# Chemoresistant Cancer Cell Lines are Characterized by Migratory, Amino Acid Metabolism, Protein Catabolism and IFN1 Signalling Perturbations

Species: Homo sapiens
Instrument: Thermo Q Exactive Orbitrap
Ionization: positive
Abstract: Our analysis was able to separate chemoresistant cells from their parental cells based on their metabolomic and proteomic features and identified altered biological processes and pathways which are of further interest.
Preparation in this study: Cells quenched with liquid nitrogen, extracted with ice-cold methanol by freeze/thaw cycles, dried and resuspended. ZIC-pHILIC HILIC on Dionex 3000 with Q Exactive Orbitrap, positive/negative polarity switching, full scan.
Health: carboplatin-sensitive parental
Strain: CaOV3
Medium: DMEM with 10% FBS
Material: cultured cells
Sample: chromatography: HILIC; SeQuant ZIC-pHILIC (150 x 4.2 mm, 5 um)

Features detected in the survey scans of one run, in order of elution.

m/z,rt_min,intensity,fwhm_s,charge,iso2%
148.0428,5.27,1.8e6,35,-,-
123.9645,5.27,1.8e6,55,-,-
800.6142,5.27,1.1e6,36,-,-
391.0726,5.27,1.1e6,41,-,-
415.0383,5.27,1.1e6,19,-,-
132.9648,5.27,1.0e6,73,-,-
144.9728,5.29,2.8e6,97,-,-
739.4199,5.29,1.6e6,35,1,-
705.2251,5.30,5.0e6,21,1,25
114.0373,5.30,9.5e5,49,-,-
687.2145,5.32,1.8e6,30,1,-
144.9359,5.32,1.2e6,44,-,-
614.5713,5.35,5.2e6,92,-,-
772.6180,5.35,2.4e6,16,-,-
727.2074,5.35,1.8e6,18,-,-
85.0281,5.36,1.1e6,11,-,-
375.0983,5.38,6.6e6,38,1,-
130.0863,5.39,1.3e6,36,-,-
114.0946,5.41,1.6e6,15,-,-
145.0048,5.44,3.6e6,5,-,-
144.9622,5.44,3.0e6,6,-,-
146.9609,5.44,1.3e6,15,-,-
151.8616,5.44,1.1e6,69,-,-
564.2042,5.44,1.1e6,25,-,-
389.3168,5.44,1.0e6,90,-,-
398.1742,5.44,9.5e5,40,-,-
357.0880,5.45,2.4e6,72,-,-
85.0283,5.45,1.7e6,7,-,-
643.6061,5.47,1.5e6,48,-,-
227.1028,5.47,9.9e5,25,-,-
145.0012,5.48,3.0e6,11,-,-
144.9668,5.48,2.4e6,29,-,-
146.9647,5.48,1.2e6,19,-,-
142.0612,5.50,1.0e6,47,-,-
180.0657,5.51,6.0e6,28,-,-
145.9794,5.51,5.3e6,64,-,-
192.0690,5.51,5.1e6,34,-,-
283.8178,5.51,5.0e6,131,-,-
151.0967,5.51,4.2e6,47,-,-
132.1020,5.51,3.8e6,38,-,-
642.6027,5.51,3.2e6,77,-,-
85.0286,5.51,2.8e6,9,-,-
278.6127,5.51,2.8e6,5,-,-
228.0869,5.51,2.6e6,19,-,-
138.0663,5.51,2.5e6,24,-,-
147.9776,5.51,2.4e6,63,-,-
168.0653,5.51,2.4e6,5,-,-
146.9925,5.51,2.3e6,9,-,-
196.8845,5.51,2.2e6,29,-,-
146.9683,5.51,2.1e6,86,-,-
158.0815,5.51,2.0e6,5,-,-
136.0757,5.51,1.9e6,5,-,-
212.0875,5.51,1.7e6,6,-,-
144.0479,5.51,1.6e6,22,-,-
146.9964,5.51,1.4e6,12,-,-
210.8989,5.51,1.4e6,28,-,-
351.9568,5.51,1.4e6,32,-,-
244.8786,5.51,1.2e6,32,-,-
228.1790,5.51,1.1e6,14,-,-
105.0336,5.51,1.1e6,29,-,-
127.0390,5.51,1.1e6,9,-,-
215.0356,5.51,9.8e5,44,-,-
432.3689,5.53,1.2e6,5,-,-
100.0759,5.54,1.1e6,65,-,-
232.1161,5.56,2.2e6,21,-,-
145.0059,5.56,1.9e6,5,-,-
87.3999,5.56,1.4e6,5,-,-
405.3405,5.57,9.6e5,51,-,-
380.1636,5.59,2.7e6,50,-,-
772.6276,5.59,2.6e6,24,-,-
471.3539,5.59,1.2e6,16,-,-
353.9550,5.62,1.1e6,31,-,-
232.1232,5.63,1.4e6,20,-,-
145.0049,5.65,1.4e6,6,-,-
144.9363,5.65,1.1e6,27,-,-
211.1078,5.68,5.2e6,51,-,-
285.8164,5.68,2.2e6,105,-,-
87.4000,5.68,1.3e6,14,-,-
232.1301,5.69,2.9e6,34,-,-
404.3370,5.69,2.5e6,71,-,-
85.0286,5.69,2.2e6,14,-,-
255.0976,5.71,2.5e6,21,-,-
232.1350,5.71,2.2e6,22,-,-
168.1231,5.71,1.9e6,54,-,-
150.0549,5.71,1.2e6,15,-,-
328.8419,5.73,5.1e6,131,-,-
388.3138,5.73,4.9e6,118,-,-
192.1386,5.73,9.4e5,81,-,-
144.9979,5.74,1.9e6,19,-,-
324.8311,5.74,1.1e6,16,-,-
144.9626,5.85,1.3e6,21,-,-
91.0545,5.85,1.0e6,9,-,-
185.1285,5.86,1.1e6,47,-,-
146.9926,5.86,1.1e6,7,-,-
202.1075,5.86,9.3e5,34,-,-
328.1391,5.88,1.5e6,41,-,-
174.0554,5.88,1.2e6,40,-,-
305.1245,5.89,2.4e6,35,-,-
232.1786,5.89,1.3e6,5,-,-
357.0602,5.89,9.2e5,24,-,-
